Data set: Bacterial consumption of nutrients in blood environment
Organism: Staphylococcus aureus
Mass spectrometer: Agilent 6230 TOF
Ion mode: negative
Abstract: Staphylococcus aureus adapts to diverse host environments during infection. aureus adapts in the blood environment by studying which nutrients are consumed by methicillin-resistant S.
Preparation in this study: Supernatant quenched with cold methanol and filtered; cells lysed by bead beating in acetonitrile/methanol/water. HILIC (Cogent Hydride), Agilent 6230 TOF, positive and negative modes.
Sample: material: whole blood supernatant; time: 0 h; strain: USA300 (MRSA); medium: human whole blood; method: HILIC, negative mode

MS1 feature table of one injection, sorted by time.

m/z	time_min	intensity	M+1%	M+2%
489.887	21.73	6.2e3	-	-
289.940	21.74	9.3e3	-	-
137.006	21.74	7.6e3	-	-
462.851	21.74	6.8e3	-	-
522.831	21.76	8.5e3	-	-
466.874	21.79	8.0e3	-	-
322.922	21.79	7.7e3	-	-
342.993	21.79	6.1e3	-	-
1037.998	21.81	7.5e3	-	-
360.883	21.83	6.9e3	-	-
281.940	21.88	9.3e3	-	-
484.872	21.88	6.9e3	-	-
236.948	21.89	8.4e3	-	-
258.922	21.89	7.9e3	-	-
490.876	21.89	6.4e3	-	-
362.931	21.91	1.1e4	-	-
454.858	21.91	7.8e3	-	-
530.830	21.91	6.7e3	-	-
290.935	21.93	1.1e4	-	-
262.931	21.93	9.6e3	-	-
352.916	21.93	8.9e3	-	-
258.919	21.93	7.9e3	-	-
318.927	21.93	6.2e3	-	-
90.127	21.94	1.7e4	-	-
434.864	21.96	6.9e3	-	-
212.956	21.98	1.3e4	-	-
482.861	21.98	6.2e3	-	-
209.956	21.99	1.9e4	-	-
506.868	22.01	8.8e3	-	-
250.961	22.03	1.0e4	-	-
354.925	22.03	9.1e3	-	-
446.880	22.03	7.2e3	-	-
476.855	22.03	6.6e3	-	-
464.846	22.03	6.6e3	-	-
550.862	22.04	8.4e3	-	-
338.899	22.06	6.6e3	-	-
352.913	22.08	7.7e3	-	-
532.835	22.09	6.3e3	-	-
294.946	22.11	7.8e3	-	-
322.920	22.11	6.9e3	-	-
1038.006	22.13	9.0e3	-	-
544.836	22.13	7.3e3	-	-
474.874	22.13	6.8e3	-	-
398.905	22.14	7.6e3	-	-
276.923	22.14	6.4e3	-	-
91.568	22.16	8.9e3	-	-
281.938	22.18	9.0e3	-	-
444.890	22.19	8.3e3	-	-
240.933	22.23	1.0e4	-	-
175.964	22.24	8.9e3	-	-
205.960	22.24	7.4e3	-	-
486.866	22.24	7.2e3	-	-
322.926	22.28	7.1e3	-	-
209.955	22.29	1.9e4	-	-
489.884	22.31	6.5e3	-	-
250.963	22.33	1.1e4	-	-
211.958	22.33	9.4e3	-	-
462.846	22.33	6.8e3	-	-
155.004	22.34	3.7e4	-	-
236.950	22.34	7.2e3	-	-
362.933	22.36	9.3e3	-	-
276.927	22.36	7.1e3	-	-
424.893	22.38	6.2e3	-	-
490.863	22.38	6.2e3	-	-
252.933	22.39	7.3e3	-	-
452.857	22.41	7.1e3	-	-
424.887	22.41	6.5e3	-	-
422.858	22.41	6.1e3	-	-
240.935	22.43	9.5e3	-	-
308.921	22.43	7.4e3	-	-
111.861	22.44	1.3e4	-	-
440.882	22.44	8.9e3	-	-
500.857	22.44	6.7e3	-	-
155.008	22.46	3.3e4	-	-
482.856	22.46	6.6e3	-	-
290.934	22.48	1.0e4	-	-
212.959	22.49	1.5e4	-	-
434.870	22.51	6.6e3	-	-
252.938	22.51	6.2e3	-	-
128.972	22.53	1.4e4	-	-
486.870	22.53	6.8e3	-	-
362.882	22.54	1.7e4	-	-
354.921	22.54	7.9e3	-	-
454.860	22.54	6.9e3	-	-
240.932	22.56	1.1e4	-	-
524.830	22.56	6.9e3	-	-
490.874	22.56	6.4e3	-	-
186.973	22.58	7.5e3	-	-
258.920	22.59	7.2e3	-	-
376.909	22.61	9.2e3	-	-
312.907	22.61	8.4e3	-	-
474.872	22.61	6.3e3	-	-
522.829	22.63	7.5e3	-	-
342.994	22.64	6.1e3	-	-
470.867	22.66	6.5e3	-	-
276.922	22.68	8.3e3	-	-
236.947	22.68	6.6e3	-	-
489.884	22.68	6.3e3	-	-
284.938	22.69	7.1e3	-	-
290.939	22.71	1.1e4	-	-
